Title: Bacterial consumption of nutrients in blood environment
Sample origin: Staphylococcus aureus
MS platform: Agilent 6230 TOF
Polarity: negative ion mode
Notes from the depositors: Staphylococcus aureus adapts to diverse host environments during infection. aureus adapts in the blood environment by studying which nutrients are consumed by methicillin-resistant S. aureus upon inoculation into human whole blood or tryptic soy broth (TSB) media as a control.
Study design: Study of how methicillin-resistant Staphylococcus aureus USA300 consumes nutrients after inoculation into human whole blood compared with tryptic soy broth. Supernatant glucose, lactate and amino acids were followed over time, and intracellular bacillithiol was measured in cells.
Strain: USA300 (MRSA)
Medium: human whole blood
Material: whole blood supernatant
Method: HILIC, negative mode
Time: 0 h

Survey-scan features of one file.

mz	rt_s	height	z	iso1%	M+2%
1065.925	103	4.9e4	1	31	-
335.048	104	1.2e6	1	16	3
179.054	105	9.3e5	1	8	-
433.026	105	1.7e5	1	16	-
379.133	105	1.6e5	1	23	-
371.106	105	4.6e4	-	-	-
235.047	106	6.9e5	1	12	38
383.095	106	2.8e5	-	-	-
511.246	106	2.5e5	1	32	-
525.262	106	2.1e5	1	32	-
251.043	106	2.0e5	1	11	-
367.103	106	1.9e5	1	20	-
135.969	106	1.7e5	-	-	-
168.980	106	1.5e5	-	-	-
415.146	106	8.6e4	1	27	-
1055.892	106	8.4e4	-	-	-
399.149	106	8.1e4	-	-	-
513.232	106	7.5e4	-	-	-
539.276	106	7.4e4	1	32	-
185.023	106	5.7e4	-	-	-
375.113	106	5.0e4	1	22	-
134.893	107	9.1e5	1	12	39
132.948	107	4.1e5	-	-	-
262.066	107	2.5e5	1	20	-
297.048	107	1.5e5	-	-	-
497.233	107	1.0e5	1	36	-
133.007	107	8.6e4	-	-	-
278.059	107	6.4e4	-	-	-
230.015	107	5.5e4	-	-	-
199.039	108	2.2e6	-	-	-
201.034	108	7.5e5	1	7	-
226.055	108	4.4e5	-	-	-
159.969	108	2.0e5	-	-	-
363.079	108	1.5e5	-	-	-
479.199	108	1.3e5	1	29	15
124.988	108	1.0e5	-	-	-
311.064	108	7.3e4	-	-	-
465.181	108	5.9e4	-	-	-
157.022	108	5.6e4	-	-	-
494.218	108	5.0e4	-	-	-
